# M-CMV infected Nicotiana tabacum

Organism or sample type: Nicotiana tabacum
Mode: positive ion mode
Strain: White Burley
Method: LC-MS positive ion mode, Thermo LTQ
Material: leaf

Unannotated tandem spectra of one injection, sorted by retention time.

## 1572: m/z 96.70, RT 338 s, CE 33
95.92:100 96.91:11

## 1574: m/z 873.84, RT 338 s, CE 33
533.50:47 534.53:24 535.56:5 592.54:20 593.46:100 594.46:40 595.46:9

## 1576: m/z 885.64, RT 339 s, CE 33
283.08:6 547.53:56 548.50:11 579.49:4 607.42:100 608.52:25 857.75:16 858.91:6

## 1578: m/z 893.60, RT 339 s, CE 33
539.46:100 540.47:31 615.44:8

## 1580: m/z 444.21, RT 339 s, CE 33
226.99:8 261.27:23 307.13:4 309.14:5 317.26:6 347.26:4 375.04:8 377.16:10 385.34:7 387.43:4 389.91:6 398.62:5 399.53:5 400.26:8 402.35:5 411.74:5 413.24:8 414.23:8 415.38:31 416.35:70 417.38:39 427.20:52 428.19:15 429.31:48 430.41:100

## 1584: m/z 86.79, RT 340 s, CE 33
86.02:8 86.90:100

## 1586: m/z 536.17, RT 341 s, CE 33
281.06:90 298.28:4 298.95:32 462.44:5 463.45:10 503.12:71 519.11:100

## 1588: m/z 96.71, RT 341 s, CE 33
95.85:100 96.86:16

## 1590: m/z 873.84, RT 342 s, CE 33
533.52:44 534.52:18 592.40:12 593.45:100 594.47:36 595.45:8

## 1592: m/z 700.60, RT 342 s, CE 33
269.13:4 357.47:40 358.40:6 375.02:5 383.43:5 429.35:100 430.44:10 669.74:9 681.43:31 682.92:26 683.67:66

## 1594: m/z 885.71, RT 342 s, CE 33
283.14:20 547.46:51 548.49:13 575.43:4 579.57:5 607.49:100 608.51:26 857.79:13 858.75:6

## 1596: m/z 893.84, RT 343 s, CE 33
539.37:100 540.41:30 615.39:8

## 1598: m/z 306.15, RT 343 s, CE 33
179.16:7 205.28:8 215.12:17 231.24:6 233.18:24 259.27:4 261.16:5 271.23:43 287.88:18 289.26:100

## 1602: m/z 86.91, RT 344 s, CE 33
86.00:8 86.88:100

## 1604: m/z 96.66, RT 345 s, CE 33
95.88:100 96.99:21

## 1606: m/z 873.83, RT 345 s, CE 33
533.47:46 534.48:17 592.51:14 593.54:100 594.51:36 595.52:8

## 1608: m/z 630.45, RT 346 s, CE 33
333.49:6 335.36:18 337.54:6 595.70:18 613.60:100

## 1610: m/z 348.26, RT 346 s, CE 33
331.12:100

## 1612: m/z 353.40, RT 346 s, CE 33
133.14:12 189.23:13 194.32:39 217.00:80 220.32:22 223.16:16 227.06:74 230.49:31 231.45:24 285.03:20 289.61:24 293.08:6 297.96:50 302.51:10 306.11:34 307.17:30 321.10:10 334.67:100 335.56:92 336.40:15

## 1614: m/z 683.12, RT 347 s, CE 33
263.46:5 301.28:6 331.49:6 347.37:4 351.32:5 352.56:10 353.37:30 403.44:5 407.42:5 411.31:10 413.24:35 425.56:4 429.26:10 431.26:4 444.29:7 445.25:5 479.32:6 521.73:8 524.00:4 547.06:8 569.94:4 577.65:5 614.25:7 622.51:8 633.11:5 646.73:8 647.46:11 649.71:25 651.12:19 651.92:7 663.48:11 664.64:100 665.70:51 667.72:10

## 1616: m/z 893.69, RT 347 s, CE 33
539.36:100 540.45:27 615.43:8

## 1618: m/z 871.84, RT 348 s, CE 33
533.35:54 534.45:17 592.67:22 593.56:100 594.52:29

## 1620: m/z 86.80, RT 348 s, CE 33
86.01:10 86.88:100

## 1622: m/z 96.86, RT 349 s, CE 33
69.00:1 96.89:100

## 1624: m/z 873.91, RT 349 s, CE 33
533.43:47 534.43:36 535.44:7 592.52:12 593.53:100 594.50:66 595.49:14

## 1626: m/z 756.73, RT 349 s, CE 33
365.19:29 453.77:29 456.81:14 464.49:16 469.36:23 475.61:19 478.48:62 481.57:30 482.62:15 483.70:31 485.65:40 496.44:100 497.56:14 500.23:65 501.86:36 518.48:18 539.94:20 553.62:15 578.68:14 579.39:26 617.14:15 619.79:17 621.33:27 680.57:17 688.21:26 705.29:15 708.94:26 721.11:76 721.84:16 723.28:26 724.39:27 732.06:23 734.80:15 737.00:22 738.33:63 739.20:20

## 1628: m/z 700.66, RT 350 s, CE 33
357.37:31 429.35:55 430.47:8 681.47:11 682.84:14 683.52:100

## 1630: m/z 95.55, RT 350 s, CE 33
94.85:12 95.88:100

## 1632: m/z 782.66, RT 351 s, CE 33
327.99:6 479.51:5 497.52:20 498.61:18 502.54:19 505.42:10 509.59:13 510.95:5 519.43:39 520.43:7 523.81:17 524.62:25 526.63:5 537.72:13 577.86:8 585.60:9 597.65:12 599.88:5 603.86:8 641.69:6 664.89:5 683.78:6 719.98:7 720.87:57 721.66:100 722.69:32 735.50:11 736.40:5 745.00:5 745.73:6 746.69:9 747.74:5 749.10:6 750.66:4 763.77:10 765.24:20

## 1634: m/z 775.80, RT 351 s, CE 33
493.43:4 495.45:100 496.43:22 521.51:42 522.53:9

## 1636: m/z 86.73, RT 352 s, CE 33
54.93:1 69.08:1 86.81:100

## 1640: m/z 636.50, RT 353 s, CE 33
261.29:15 335.43:44 341.46:50 601.69:61 619.45:100

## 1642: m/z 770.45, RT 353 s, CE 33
311.38:18 337.33:29 339.35:7 433.38:6 459.59:8 465.47:6 467.57:6 485.54:6 491.48:8 493.53:4 495.64:13 496.60:5 499.65:5 509.47:5 523.59:13 525.70:4 573.12:17 573.84:100 577.79:10 591.04:17 591.69:85 599.76:8 635.14:6 689.69:6 702.40:4 703.46:5 709.66:4 735.70:9 739.71:5 751.62:5 752.50:5 753.14:5

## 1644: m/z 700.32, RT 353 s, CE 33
357.33:42 375.17:5 429.44:100 430.50:11 681.02:13 681.67:21 682.74:13 683.55:46

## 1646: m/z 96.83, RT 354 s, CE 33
68.94:1 96.95:100

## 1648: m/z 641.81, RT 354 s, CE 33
301.16:27 302.38:6 335.29:17 339.30:9 340.31:5 341.31:41 342.51:6 355.24:14 357.44:100 358.36:15 363.52:7 369.38:29 370.68:12 592.73:8 605.69:16 606.70:6 622.83:5 623.47:14 624.45:10

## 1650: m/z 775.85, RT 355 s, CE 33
493.40:100 494.45:21 495.44:40 496.42:8 521.37:18 522.65:7 523.46:37 524.48:9

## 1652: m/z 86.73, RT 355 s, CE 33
85.92:6 86.89:100

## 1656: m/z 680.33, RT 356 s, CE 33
663.47:100

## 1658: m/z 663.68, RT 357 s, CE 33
495.49:8 551.42:56 552.51:9 607.47:100 608.50:18
